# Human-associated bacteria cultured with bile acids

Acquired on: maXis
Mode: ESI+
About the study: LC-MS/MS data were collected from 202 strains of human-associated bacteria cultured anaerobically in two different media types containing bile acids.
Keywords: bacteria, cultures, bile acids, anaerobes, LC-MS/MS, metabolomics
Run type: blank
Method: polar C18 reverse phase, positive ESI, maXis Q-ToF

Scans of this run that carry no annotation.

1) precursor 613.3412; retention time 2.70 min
* 200.959 -> 11
* 201.010 -> 9
* 233.067 -> 10
* 249.944 -> 10
* 303.075 -> 9
* 328.219 -> 10
* 383.288 -> 12
* 392.927 -> 10
* 486.864 -> 12
* 490.819 -> 12
* 502.926 -> 10
* 512.996 -> 10
* 518.928 -> 10
* 613.340 -> 100

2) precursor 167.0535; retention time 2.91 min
* 77.041 -> 17
* 84.960 -> 100
* 88.906 -> 10
* 88.949 -> 10
* 98.059 -> 10
* 102.971 -> 11
* 116.999 -> 12
* 120.986 -> 11
* 121.073 -> 10
* 133.014 -> 30
* 138.966 -> 10
* 149.045 -> 17
* 151.025 -> 12
* 152.021 -> 19

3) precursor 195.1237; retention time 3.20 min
* 81.036 -> 4
* 81.958 -> 5
* 84.959 -> 11
* 93.068 -> 4
* 98.059 -> 4
* 107.050 -> 45
* 107.958 -> 4
* 127.974 -> 4
* 135.045 -> 100
* 137.045 -> 5
* 146.993 -> 6
* 153.139 -> 5
* 163.969 -> 4
* 168.928 -> 5

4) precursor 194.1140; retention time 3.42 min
* 78.989 -> 9
* 95.051 -> 9
* 105.046 -> 9
* 107.049 -> 100
* 108.053 -> 12
* 132.955 -> 13
* 134.947 -> 9
* 135.042 -> 80
* 136.075 -> 9
* 136.936 -> 10
* 149.047 -> 10
* 153.029 -> 12
* 177.056 -> 8
* 181.032 -> 11

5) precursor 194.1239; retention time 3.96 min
* 98.059 -> 7
* 105.074 -> 5
* 107.048 -> 38
* 108.055 -> 8
* 108.083 -> 7
* 116.039 -> 6
* 133.063 -> 6
* 133.080 -> 8
* 135.044 -> 100
* 142.021 -> 4
* 154.072 -> 5
* 169.009 -> 5
* 185.923 -> 4
* 188.926 -> 13

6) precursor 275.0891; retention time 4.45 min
* 88.074 -> 100
* 99.985 -> 33
* 102.092 -> 50
* 106.087 -> 39
* 111.967 -> 22
* 118.927 -> 28
* 165.993 -> 20
* 186.923 -> 46
* 194.130 -> 35
* 200.921 -> 21
* 212.237 -> 27
* 256.262 -> 62

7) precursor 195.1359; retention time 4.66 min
* 83.930 -> 5
* 91.057 -> 13
* 103.052 -> 9
* 107.049 -> 89
* 108.051 -> 11
* 135.045 -> 100
* 136.047 -> 20
* 153.089 -> 8
* 169.135 -> 11
* 170.911 -> 9
* 174.971 -> 22

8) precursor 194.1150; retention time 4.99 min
* 77.040 -> 9
* 84.939 -> 7
* 97.991 -> 8
* 107.051 -> 100
* 112.991 -> 9
* 135.044 -> 93
* 136.047 -> 16
* 137.049 -> 8
* 139.982 -> 10
* 151.094 -> 7
* 154.890 -> 4
* 168.080 -> 7
* 192.034 -> 8
* 194.119 -> 13

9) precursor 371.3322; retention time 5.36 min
* 90.978 -> 12
* 108.089 -> 9
* 128.955 -> 25
* 170.903 -> 11
* 177.061 -> 12
* 189.013 -> 11
* 206.932 -> 8
* 221.939 -> 18
* 223.969 -> 10
* 227.144 -> 9
* 243.103 -> 12
* 268.263 -> 100
* 268.289 -> 28
* 288.930 -> 14

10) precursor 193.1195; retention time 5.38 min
* 105.044 -> 6
* 107.032 -> 6
* 107.049 -> 46
* 118.920 -> 8
* 135.043 -> 100
* 148.114 -> 5
* 152.048 -> 6
* 162.971 -> 8
* 177.001 -> 7
* 189.028 -> 7

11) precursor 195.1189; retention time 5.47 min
* 85.946 -> 4
* 88.938 -> 5
* 91.054 -> 5
* 97.990 -> 6
* 107.049 -> 74
* 108.054 -> 6
* 113.938 -> 8
* 124.088 -> 7
* 135.045 -> 100
* 135.113 -> 4
* 136.048 -> 19
* 136.936 -> 4
* 138.088 -> 6
* 174.973 -> 6

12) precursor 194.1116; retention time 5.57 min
* 77.040 -> 8
* 81.997 -> 6
* 84.958 -> 7
* 90.905 -> 8
* 93.037 -> 10
* 95.049 -> 44
* 98.038 -> 11
* 101.950 -> 7
* 107.049 -> 34
* 108.050 -> 11
* 121.027 -> 11
* 135.045 -> 100
* 149.048 -> 8
* 167.072 -> 13
